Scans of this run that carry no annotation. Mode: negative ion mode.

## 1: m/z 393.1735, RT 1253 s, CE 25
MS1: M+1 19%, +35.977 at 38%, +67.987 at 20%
above 50% of base peak: 325.1856. 10-50%: 104.9535, 102.9563. below 10%: 337.9232, 237.2623, 189.0092, 188.8933, 138.1848, 121.9437, 119.9472.

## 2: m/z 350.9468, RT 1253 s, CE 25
above 50% of base peak: 146.9823, 146.9665. 10-50%: 333.0047, 307.0240, 301.9047, 293.1791, 283.2654, 261.2855, 236.1065, 221.1551, 157.0120, 150.0219, 146.9057, 142.9468, 114.9512, 102.9562, 98.9562. below 10%: 224.9013, 131.0365, 129.9760.

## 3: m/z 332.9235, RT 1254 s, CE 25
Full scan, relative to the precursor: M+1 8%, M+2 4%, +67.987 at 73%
above 50% of base peak: 112.9849. 10-50%: 265.1490. below 10%: 180.9734, 138.8748.

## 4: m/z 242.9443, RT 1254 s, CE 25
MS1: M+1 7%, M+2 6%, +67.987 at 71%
above 50% of base peak: 174.9558. 10-50%: 146.9607. below 10%: 214.9279, 122.8938.

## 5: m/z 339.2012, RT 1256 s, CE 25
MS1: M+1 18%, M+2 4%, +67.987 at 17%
above 50% of base peak: 339.2011. below 10%: 252.7938, 203.9373, 129.9743, 126.9046, 119.9462, 112.9849, 102.9559, 92.9272.

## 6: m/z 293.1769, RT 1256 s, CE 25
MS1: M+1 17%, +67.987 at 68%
above 50% of base peak: 293.1790, 236.1060, 221.1550, 157.0119, 89.0236. 10-50%: 220.1469. below 10%: 156.8952, 149.9896, 112.9849, 92.9271.

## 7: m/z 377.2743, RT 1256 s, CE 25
above 50% of base peak: 104.9531. 10-50%: 240.9307, 172.9416, 112.9851. below 10%: 265.1624, 245.8934, 157.0114, 119.8529, 102.9565, 89.0237.

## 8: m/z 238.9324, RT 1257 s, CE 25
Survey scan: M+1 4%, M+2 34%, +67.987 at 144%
above 50% of base peak: 102.9560. below 10%: 112.9848.

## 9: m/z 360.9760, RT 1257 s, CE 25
above 50% of base peak: 236.1055, 157.0113. 10-50%: 293.1778, 221.1546, 215.1575, 112.9845, 89.0235. below 10%: 313.2619, 222.8690, 219.1058, 199.8213, 166.9247, 156.8948, 152.8648, 148.9136, 94.9240.

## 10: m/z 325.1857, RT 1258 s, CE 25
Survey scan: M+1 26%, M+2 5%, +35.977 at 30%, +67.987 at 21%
above 50% of base peak: 325.1856. below 10%: 265.1480, 235.2708, 213.9845, 189.0086, 144.9036, 129.9753, 121.9432, 112.9852, 104.9531, 102.9556.

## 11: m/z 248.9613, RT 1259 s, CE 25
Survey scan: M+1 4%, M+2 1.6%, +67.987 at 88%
above 50% of base peak: 112.9849.

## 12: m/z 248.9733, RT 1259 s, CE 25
above 50% of base peak: 248.9740, 112.9849.

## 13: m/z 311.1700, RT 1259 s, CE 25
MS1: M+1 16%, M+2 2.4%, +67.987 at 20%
above 50% of base peak: 311.1698. 10-50%: 174.9559. below 10%: 146.9600, 104.9529, 102.9561, 92.9270.

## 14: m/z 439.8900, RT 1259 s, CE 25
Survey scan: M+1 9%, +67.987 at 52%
above 50% of base peak: 235.9269. 10-50%: 119.9464, 112.9847, 102.9551. below 10%: 332.7084, 325.2664, 185.2323, 121.0749.

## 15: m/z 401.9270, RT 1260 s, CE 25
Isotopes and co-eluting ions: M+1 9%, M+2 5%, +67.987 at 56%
above 50% of base peak: 129.9752. 10-50%: 197.9633, 112.9852. below 10%: 337.0961, 301.9058, 180.0134, 78.9748.

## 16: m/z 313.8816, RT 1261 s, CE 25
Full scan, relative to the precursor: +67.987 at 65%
above 50% of base peak: 119.9464. below 10%: 264.8815, 238.9340, 201.9931, 129.9757, 112.9848, 92.9272.

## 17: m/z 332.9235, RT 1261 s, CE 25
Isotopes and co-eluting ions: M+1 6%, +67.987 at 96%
above 50% of base peak: 112.9849. 10-50%: 265.1495. below 10%: 180.9728.

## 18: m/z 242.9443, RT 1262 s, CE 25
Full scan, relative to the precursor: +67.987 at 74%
above 50% of base peak: 174.9559. 10-50%: 146.9607. below 10%: 122.8937, 92.9274.

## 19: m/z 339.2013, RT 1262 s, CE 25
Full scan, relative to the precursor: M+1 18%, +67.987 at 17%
above 50% of base peak: 339.2011. below 10%: 301.9054, 260.2766, 214.0979, 208.1042, 203.9360, 183.8973, 129.9745, 119.9462, 112.9847, 102.9561, 92.9270.

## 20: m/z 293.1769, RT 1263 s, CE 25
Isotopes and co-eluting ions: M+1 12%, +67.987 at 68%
above 50% of base peak: 293.1786, 236.1060, 221.1548, 157.0115, 89.0236. 10-50%: 220.1473. below 10%: 250.9424, 248.9408, 243.9637, 208.0651, 156.9814, 156.8950, 119.9460, 119.0848, 112.9848, 104.8840, 92.9271.

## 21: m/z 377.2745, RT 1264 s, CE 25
above 50% of base peak: 104.9531. 10-50%: 240.9307, 172.9412, 112.9848. below 10%: 174.0019, 166.0944, 157.0117, 102.9564, 84.0248.

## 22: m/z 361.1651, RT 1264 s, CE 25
above 50% of base peak: 157.0114. 10-50%: 293.1771, 236.1060, 221.1557, 112.9847, 89.0237. below 10%: 361.1625, 220.1477, 215.0141, 162.8639, 109.8514.

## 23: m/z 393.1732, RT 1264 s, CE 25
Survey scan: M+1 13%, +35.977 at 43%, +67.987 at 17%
above 50% of base peak: 325.1856. 10-50%: 213.7928, 189.0083, 188.8937, 112.9850, 104.9533, 102.9560. below 10%: 306.0973, 119.9463.

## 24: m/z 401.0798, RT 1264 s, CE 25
above 50% of base peak: 112.9849. 10-50%: 357.0887, 331.1103, 180.9729, 129.9752. below 10%: 313.0999, 265.1497, 248.9618, 197.0448, 175.8239.

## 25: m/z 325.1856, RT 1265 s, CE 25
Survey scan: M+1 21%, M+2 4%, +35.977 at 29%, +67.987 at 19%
above 50% of base peak: 325.1855. below 10%: 265.1485, 189.0080, 144.9031, 129.9755, 121.9435, 119.9465, 112.9852, 105.0398, 104.9532, 102.9560.

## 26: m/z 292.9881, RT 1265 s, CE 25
above 50% of base peak: 236.1061, 221.1550, 157.0114, 89.0236. 10-50%: 214.0101. below 10%: 287.8111, 250.9437, 224.9916, 220.1476, 156.8955, 150.1319, 112.9850, 96.9221.

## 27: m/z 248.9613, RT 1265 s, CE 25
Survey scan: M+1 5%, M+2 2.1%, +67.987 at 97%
above 50% of base peak: 112.9849.

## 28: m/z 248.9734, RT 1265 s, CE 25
above 50% of base peak: 112.9849. 10-50%: 248.9739.

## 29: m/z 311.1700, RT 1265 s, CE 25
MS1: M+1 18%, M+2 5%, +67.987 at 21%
above 50% of base peak: 311.1697. 10-50%: 174.9559. below 10%: 222.8493, 218.0280, 146.9608, 102.9564, 92.9275.

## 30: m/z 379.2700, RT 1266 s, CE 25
above 50% of base peak: 311.1695, 174.9559. 10-50%: 242.9448, 92.9274. below 10%: 158.9758, 118.1118, 102.9563, 85.0689.

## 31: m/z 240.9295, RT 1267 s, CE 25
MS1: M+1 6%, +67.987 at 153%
above 50% of base peak: 104.9531. below 10%: 112.9849.

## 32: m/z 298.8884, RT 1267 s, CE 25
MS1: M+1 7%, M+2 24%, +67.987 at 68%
above 50% of base peak: 94.9242. 10-50%: 104.9532, 102.9561. below 10%: 252.9973, 214.1737, 214.1505, 162.9119.

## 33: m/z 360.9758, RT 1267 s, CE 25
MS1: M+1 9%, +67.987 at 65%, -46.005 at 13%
above 50% of base peak: 157.0115. 10-50%: 293.1770, 236.1054, 221.1556, 112.9850, 89.0235. below 10%: 327.0877, 215.0436, 188.2168, 148.0508.

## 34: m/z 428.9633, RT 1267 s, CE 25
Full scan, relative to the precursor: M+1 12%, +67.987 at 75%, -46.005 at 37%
above 50% of base peak: 157.0113. 10-50%: 292.9869, 112.9848, 89.0237. below 10%: 378.2287, 236.1051, 89.0182.

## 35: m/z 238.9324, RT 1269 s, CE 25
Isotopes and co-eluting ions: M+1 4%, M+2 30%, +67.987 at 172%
above 50% of base peak: 102.9561. below 10%: 112.9849.

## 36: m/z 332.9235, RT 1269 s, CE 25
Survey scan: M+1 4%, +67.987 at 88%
above 50% of base peak: 112.9849. below 10%: 265.1477, 180.9728.

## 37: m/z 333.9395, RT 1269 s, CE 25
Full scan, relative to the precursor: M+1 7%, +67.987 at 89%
above 50% of base peak: 129.9752. below 10%: 112.9849.

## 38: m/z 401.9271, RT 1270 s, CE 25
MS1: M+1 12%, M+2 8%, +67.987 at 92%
above 50% of base peak: 129.9753. 10-50%: 112.9851. below 10%: 215.2412, 197.9644, 113.9888.

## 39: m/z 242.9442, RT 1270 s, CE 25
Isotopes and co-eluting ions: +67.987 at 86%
above 50% of base peak: 174.9559. 10-50%: 146.9606.

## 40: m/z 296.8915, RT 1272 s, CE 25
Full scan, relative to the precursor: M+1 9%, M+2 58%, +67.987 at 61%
above 50% of base peak: 102.9560, 92.9271. below 10%: 228.9026, 176.2226, 160.9764, 160.9143, 113.8884.

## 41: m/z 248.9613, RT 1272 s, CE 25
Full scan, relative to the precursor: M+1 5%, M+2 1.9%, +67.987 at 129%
above 50% of base peak: 112.9849.

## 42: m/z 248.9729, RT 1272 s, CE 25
above 50% of base peak: 112.9849. 10-50%: 248.9740.

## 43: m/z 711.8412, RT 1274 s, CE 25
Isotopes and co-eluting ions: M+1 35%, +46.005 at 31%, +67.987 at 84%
above 50% of base peak: 248.9607, 112.9849. 10-50%: 316.9500, 235.9271, 180.9731. below 10%: 371.9152, 130.9145, 110.8866, 108.1362.

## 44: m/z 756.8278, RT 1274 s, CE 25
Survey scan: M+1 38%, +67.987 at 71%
above 50% of base peak: 248.9616, 112.9849. 10-50%: 416.8976, 384.9364, 348.9082, 316.9487, 301.9048, 290.9496, 280.9204, 180.9726. below 10%: 528.3976, 413.2912, 306.9222, 262.8206, 129.9751, 118.8369, 102.9563.

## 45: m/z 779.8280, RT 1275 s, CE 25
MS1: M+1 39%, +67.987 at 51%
above 50% of base peak: 248.9612, 112.9849. 10-50%: 316.9488, 235.9265, 180.9731. below 10%: 200.0766, 168.8099, 102.9557, 79.8984.

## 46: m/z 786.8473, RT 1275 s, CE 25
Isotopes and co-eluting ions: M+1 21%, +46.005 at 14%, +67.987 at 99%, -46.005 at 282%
above 50% of base peak: 310.9318, 242.9440, 174.9558. 10-50%: 378.9189, 248.9603, 112.9849. below 10%: 446.9095, 310.8944, 301.9036, 226.9658, 158.9764, 75.0224.

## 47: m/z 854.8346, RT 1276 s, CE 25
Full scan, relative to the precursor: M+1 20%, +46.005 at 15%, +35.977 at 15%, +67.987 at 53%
above 50% of base peak: 378.9214, 310.9324, 242.9439. 10-50%: 446.9086, 248.9623, 226.9657, 213.8472, 174.9565, 112.9848. below 10%: 317.0017, 316.9515, 235.8135, 226.9351, 224.9971, 180.9733, 177.9318, 129.9757.

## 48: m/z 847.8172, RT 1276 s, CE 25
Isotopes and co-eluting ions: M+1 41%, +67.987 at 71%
above 50% of base peak: 248.9606, 112.9849. 10-50%: 316.9479, 303.9253, 180.9730. below 10%: 511.8082, 420.9231, 360.9393, 265.7200, 264.7470, 258.8248, 254.8309, 224.1957, 216.8995, 168.9626.

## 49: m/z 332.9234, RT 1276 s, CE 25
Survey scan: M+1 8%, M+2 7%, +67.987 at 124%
above 50% of base peak: 112.9849. below 10%: 180.9727.

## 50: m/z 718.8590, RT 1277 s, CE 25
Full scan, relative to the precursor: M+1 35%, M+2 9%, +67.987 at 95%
above 50% of base peak: 242.9439, 174.9558. 10-50%: 378.9194, 310.9321, 112.9847. below 10%: 294.9552, 248.9614, 226.9650, 129.9754, 102.9558.

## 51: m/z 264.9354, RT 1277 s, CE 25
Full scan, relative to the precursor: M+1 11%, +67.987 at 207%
above 50% of base peak: 112.9849.

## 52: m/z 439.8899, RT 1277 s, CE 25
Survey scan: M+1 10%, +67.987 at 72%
above 50% of base peak: 235.9265. 10-50%: 112.9849. below 10%: 396.0396, 215.2504, 145.9294, 103.9194.

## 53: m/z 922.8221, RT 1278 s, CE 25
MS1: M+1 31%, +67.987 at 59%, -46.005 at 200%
above 50% of base peak: 378.9206, 310.9323, 242.9451, 112.9850. 10-50%: 514.8978, 446.9060, 301.9028, 248.9604, 239.9843, 180.9729, 174.9563, 167.1561, 129.9756, 102.9557.

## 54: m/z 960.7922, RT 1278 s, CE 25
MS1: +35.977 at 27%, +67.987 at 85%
above 50% of base peak: 316.9489, 248.9612, 112.9848. 10-50%: 552.8795, 484.8797, 416.9010, 400.9304, 384.9363, 361.7962, 290.9504, 280.9210, 180.9741, 129.9751, 102.9560. below 10%: 246.7899, 174.9567, 80.0331.

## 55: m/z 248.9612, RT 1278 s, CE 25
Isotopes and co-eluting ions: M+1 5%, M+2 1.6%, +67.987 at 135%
above 50% of base peak: 112.9849.

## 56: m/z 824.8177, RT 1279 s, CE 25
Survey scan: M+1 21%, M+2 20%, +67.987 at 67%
above 50% of base peak: 248.9605, 112.9848. 10-50%: 484.8854, 416.8973, 384.9361, 348.9092, 316.9492, 290.9504, 280.9211, 212.9327, 180.9728, 129.9747, 102.9563. below 10%: 400.9225, 293.3409, 247.7960, 222.9623, 133.8218.

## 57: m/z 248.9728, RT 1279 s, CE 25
above 50% of base peak: 112.9849. 10-50%: 248.9740.

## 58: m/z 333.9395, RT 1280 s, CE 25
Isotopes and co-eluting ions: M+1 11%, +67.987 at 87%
above 50% of base peak: 129.9752. 10-50%: 112.9850. below 10%: 113.9885.

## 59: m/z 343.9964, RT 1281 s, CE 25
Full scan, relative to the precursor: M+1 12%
above 50% of base peak: 343.9963, 300.0059. 10-50%: 256.0159, 103.9195. below 10%: 245.9947, 241.7829, 227.9839, 167.9620, 158.9620, 104.9273.

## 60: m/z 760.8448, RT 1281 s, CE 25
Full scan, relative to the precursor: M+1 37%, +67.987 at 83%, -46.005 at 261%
above 50% of base peak: 352.9186, 284.9313, 112.9849. 10-50%: 463.2660, 420.9084, 352.9611, 352.8658, 268.9567, 248.9614, 226.9653, 216.9444, 160.9996, 129.9752, 102.9561. below 10%: 376.6780, 180.9740, 174.9568, 151.9901, 80.0504.

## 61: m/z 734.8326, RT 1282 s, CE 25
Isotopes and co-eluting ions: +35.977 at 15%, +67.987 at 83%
above 50% of base peak: 242.9443, 174.9560. 10-50%: 394.9087, 378.9214, 326.9189, 310.9338, 258.9329, 248.9614, 112.9848. below 10%: 727.1835, 564.0965, 462.8991, 430.3253, 277.1764, 180.9730, 163.0402, 129.9747, 104.9534, 102.9560, 87.1135.

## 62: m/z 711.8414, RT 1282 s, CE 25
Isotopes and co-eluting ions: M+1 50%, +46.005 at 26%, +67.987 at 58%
above 50% of base peak: 112.9849. 10-50%: 316.9500, 248.9614, 235.9254, 180.9727. below 10%: 507.9868, 498.0863, 307.9728, 303.9279, 102.9563.

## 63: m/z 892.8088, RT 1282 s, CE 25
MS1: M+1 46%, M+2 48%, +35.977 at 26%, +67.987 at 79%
above 50% of base peak: 416.8977, 248.9619, 112.9848. 10-50%: 889.3627, 806.4843, 555.9016, 441.1294, 400.9252, 384.9365, 366.8690, 316.9496, 313.7090, 300.9701, 290.9539, 285.3532, 280.9212, 199.7615, 185.0917, 180.9732, 129.9749, 109.0400, 102.9564.

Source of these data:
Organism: Homo sapiens
Mass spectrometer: ABI Sciex 6600 TripleTOF
Sample: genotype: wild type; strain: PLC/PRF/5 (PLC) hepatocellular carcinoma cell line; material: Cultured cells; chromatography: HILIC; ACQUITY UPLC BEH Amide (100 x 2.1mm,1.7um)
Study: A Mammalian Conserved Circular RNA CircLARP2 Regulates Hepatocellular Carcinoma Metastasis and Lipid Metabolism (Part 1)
